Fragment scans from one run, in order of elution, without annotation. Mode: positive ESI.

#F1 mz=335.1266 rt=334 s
93.072: 0.04
335.125: 1.00

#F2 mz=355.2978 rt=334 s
46.069: 0.33
79.054: 0.07
81.073: 0.14
93.071: 0.08
107.046: 0.33
107.083: 0.25
121.105: 0.35
135.117: 0.28
137.098: 0.56
145.100: 0.10
191.148: 0.11
275.210: 1.00
292.219: 0.76
293.213: 0.41
298.139: 0.69

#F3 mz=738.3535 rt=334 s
69.035: 0.30
155.069: 0.39
173.078: 0.02
187.093: 0.03
205.107: 0.03
241.112: 0.21
259.120: 0.21
291.150: 0.19
345.160: 0.12
363.156: 0.08
377.189: 0.24
410.166: 0.04
431.178: 0.02
431.200: 0.03
463.212: 0.30
517.229: 0.14
549.264: 0.08
635.268: 0.19
635.301: 0.04
721.299: 0.06
721.344: 0.12
738.353: 1.00

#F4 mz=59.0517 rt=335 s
41.043: 0.08
42.014: 0.16
43.021: 1.00
44.028: 0.06
53.006: 0.02
59.051: 0.17

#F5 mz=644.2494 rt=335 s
93.070: 0.07
103.054: 0.06
121.065: 1.00
296.265: 0.23
331.182: 0.24
332.217: 0.42
336.244: 0.03
351.089: 0.07

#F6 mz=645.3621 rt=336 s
72.081: 0.04
77.038: 0.04
86.100: 0.09
93.072: 0.09
121.068: 0.76
122.069: 0.16
280.227: 0.04
332.210: 0.18
332.229: 0.22
334.224: 0.22
334.247: 0.43
609.312: 0.12
627.340: 0.12
627.399: 0.06
645.359: 1.00

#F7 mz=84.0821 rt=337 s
41.041: 0.18
42.037: 1.00
42.063: 0.02
43.056: 0.16
53.005: 0.02

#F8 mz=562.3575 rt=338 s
57.073: 0.06
72.082: 0.05
85.066: 0.02
86.098: 0.14
115.092: 0.04
155.070: 0.10
181.088: 0.08
185.133: 0.10
291.094: 0.10
291.104: 0.07
292.104: 0.10
323.123: 1.00
425.203: 0.16
545.270: 0.22

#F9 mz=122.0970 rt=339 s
42.044: 0.07
44.059: 0.03
53.040: 0.05
54.937: 0.04
65.040: 0.11
67.054: 0.02
77.038: 0.36
78.040: 0.04
79.055: 0.34
80.047: 0.01
81.071: 0.06
92.052: 0.04
93.055: 0.09
106.064: 0.28
107.073: 0.23
120.079: 0.14
122.095: 1.00

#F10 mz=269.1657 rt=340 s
67.052: 0.02
77.037: 0.15
79.055: 0.04
93.069: 0.04
103.055: 0.04
105.055: 0.36
120.082: 0.08
148.074: 1.00
269.167: 0.14

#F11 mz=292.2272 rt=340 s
67.057: 0.77
79.053: 0.68
81.034: 0.15
95.046: 0.83
95.087: 1.00
107.048: 0.18
121.067: 0.38
121.103: 0.19
133.001: 0.20
135.119: 0.40
151.114: 0.63
161.091: 0.43

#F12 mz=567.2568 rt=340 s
195.038: 0.27
296.259: 1.00

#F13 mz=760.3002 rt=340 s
161.058: 0.38
163.074: 0.06
177.056: 0.74
193.090: 1.00
279.099: 0.16
291.093: 0.48
323.123: 0.33
485.180: 0.41
517.194: 0.32
531.218: 0.16

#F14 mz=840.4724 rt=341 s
85.031: 0.11
115.039: 0.13
129.055: 0.23
147.063: 0.40
159.115: 0.10
164.091: 0.34
175.058: 0.14
225.081: 0.22
243.079: 0.08
295.206: 0.09
295.242: 0.09
303.109: 0.09
313.254: 0.26
321.120: 0.59
467.308: 1.00
467.349: 0.23
485.341: 0.88
503.301: 0.24
503.340: 0.18
804.482: 0.15
840.460: 0.88
840.479: 0.57

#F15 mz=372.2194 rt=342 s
43.023: 0.04
60.084: 1.00
71.052: 0.17
73.048: 0.12
74.046: 0.12
107.088: 0.28
136.119: 0.24
166.060: 0.18
268.000: 0.50
268.007: 0.22
282.051: 0.34

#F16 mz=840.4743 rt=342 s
71.049: 0.12
85.026: 0.11
97.029: 0.06
129.057: 0.59
146.078: 0.11
147.066: 0.25
164.093: 0.26
175.148: 0.04
225.073: 0.17
295.244: 0.10
303.114: 0.20
313.251: 0.15
321.118: 0.78
329.249: 0.16
331.267: 0.05
467.310: 1.00
485.317: 0.51
503.334: 0.07

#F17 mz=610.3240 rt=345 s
137.055: 0.10
161.060: 0.07
163.077: 0.07
177.055: 0.19
193.083: 0.19
215.070: 0.16
266.996: 0.19
274.273: 1.00
275.285: 0.19
279.109: 0.06
281.049: 0.21
307.097: 0.25
317.135: 0.68
321.116: 0.06
325.108: 0.15
327.127: 0.15
339.106: 0.07
339.122: 0.13
355.067: 0.76
355.090: 0.15
357.125: 0.17
441.193: 0.26

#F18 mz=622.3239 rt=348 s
167.073: 0.04
229.082: 0.03
247.103: 0.05
263.111: 0.05
274.275: 0.06
290.090: 0.04
291.100: 0.06
308.094: 0.04
315.080: 0.04
319.087: 0.05
323.127: 0.06
330.116: 0.03
336.105: 0.05
349.163: 0.03
350.113: 0.04
351.124: 0.10
352.123: 0.12
353.095: 0.11
368.124: 0.09
383.143: 1.00
485.219: 0.71
542.249: 0.04

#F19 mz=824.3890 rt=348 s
69.035: 0.15
155.070: 0.51
173.077: 0.09
241.106: 0.18
259.119: 0.16
273.127: 0.03
274.271: 0.03
291.148: 0.06
327.140: 0.13
345.155: 0.21
359.165: 0.05
377.182: 0.08
431.185: 0.29
463.226: 0.09
482.166: 0.03
517.224: 0.14
635.260: 0.05
635.291: 0.11
721.312: 0.11
807.362: 0.19
807.389: 0.08
824.391: 1.00

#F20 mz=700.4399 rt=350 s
72.083: 0.02
132.105: 0.05
185.158: 0.03
213.160: 0.06
214.149: 0.03
219.151: 0.04
239.216: 0.01
242.141: 0.07
274.281: 0.08
290.148: 0.14
293.234: 0.05
310.213: 0.05
389.216: 0.08
389.232: 0.03
403.235: 0.04
488.294: 0.12
488.311: 0.04
542.339: 0.02
655.401: 0.05
672.439: 0.12
700.430: 1.00

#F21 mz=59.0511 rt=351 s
41.045: 0.04
42.013: 0.15
43.021: 1.00
44.031: 0.05
53.004: 0.03
59.048: 0.04
59.053: 0.02

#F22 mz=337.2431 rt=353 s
79.055: 0.11
84.961: 0.36
149.063: 0.47
205.029: 0.18
243.255: 0.81
279.058: 0.65
296.055: 1.00

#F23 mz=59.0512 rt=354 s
41.041: 0.08
42.015: 0.17
43.021: 1.00
44.032: 0.05
51.996: 0.03
53.007: 0.03
59.050: 0.07
59.055: 0.02

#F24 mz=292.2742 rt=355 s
56.052: 0.02
57.073: 0.04
58.068: 0.02
71.088: 0.02
74.062: 0.02
75.064: 0.03
86.060: 0.02
88.076: 0.21
89.079: 0.11
90.082: 0.05
91.054: 0.02
117.067: 0.04
118.084: 0.04
119.089: 0.02
122.081: 0.02
123.084: 0.04
151.115: 0.03
242.246: 0.18
243.254: 0.12
244.253: 0.64
274.267: 0.07
292.274: 1.00

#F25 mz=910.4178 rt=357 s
69.035: 0.05
155.070: 0.25
241.105: 0.13
242.249: 0.06
259.116: 0.14
290.270: 0.49
327.146: 0.08
345.155: 0.10
377.178: 0.04
413.161: 0.05
437.202: 0.09
445.204: 0.05
463.233: 0.04
517.244: 0.09
603.241: 0.04
621.236: 0.04
635.280: 0.09
807.345: 0.05
875.542: 0.05
893.377: 0.14
893.445: 0.06
910.428: 1.00

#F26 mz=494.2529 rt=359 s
69.035: 0.01
80.052: 1.00
91.057: 0.03
107.088: 0.05
119.087: 0.51
129.054: 0.01
135.081: 0.11
281.141: 0.04
397.203: 0.02
415.210: 0.20
494.257: 0.02

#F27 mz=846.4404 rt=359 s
119.086: 0.23
135.081: 0.08
147.066: 0.01
281.140: 0.11
295.119: 0.03
397.203: 0.03
415.210: 1.00
416.214: 0.13
432.237: 0.24
846.434: 0.02

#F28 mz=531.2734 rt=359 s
69.036: 0.01
80.050: 0.03
81.035: 0.01
83.051: 0.02
91.056: 0.04
104.064: 0.01
107.086: 0.02
111.046: 0.02
117.072: 0.01
119.087: 1.00
129.057: 0.01
133.066: 0.14
135.080: 0.03
177.092: 0.01
199.110: 0.01
235.153: 0.02
243.103: 0.02
263.129: 0.09
307.121: 0.03
397.202: 0.04
411.178: 0.04
531.271: 0.18

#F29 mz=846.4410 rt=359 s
107.087: 0.01
119.086: 0.28
133.065: 0.01
135.081: 0.10
147.065: 0.02
281.138: 0.14
295.117: 0.04
397.201: 0.04
415.208: 1.00
416.208: 0.11
432.236: 0.26
846.431: 0.01

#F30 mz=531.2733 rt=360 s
69.035: 0.01
83.050: 0.02
91.056: 0.03
105.071: 0.01
107.087: 0.01
111.046: 0.03
117.073: 0.01
119.087: 1.00
129.055: 0.02
133.066: 0.14
135.080: 0.03
157.101: 0.01
235.147: 0.03
243.100: 0.02
261.112: 0.02
263.129: 0.10
307.118: 0.03
397.199: 0.04
411.177: 0.04
531.274: 0.20

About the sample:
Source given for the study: unidentified soil organisms
MS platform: TripleTOF 5600
Study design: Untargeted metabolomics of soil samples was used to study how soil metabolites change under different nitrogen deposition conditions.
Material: soil
Method: positive mode, TripleTOF 5600
Study: Nitrogen deposition soil samples
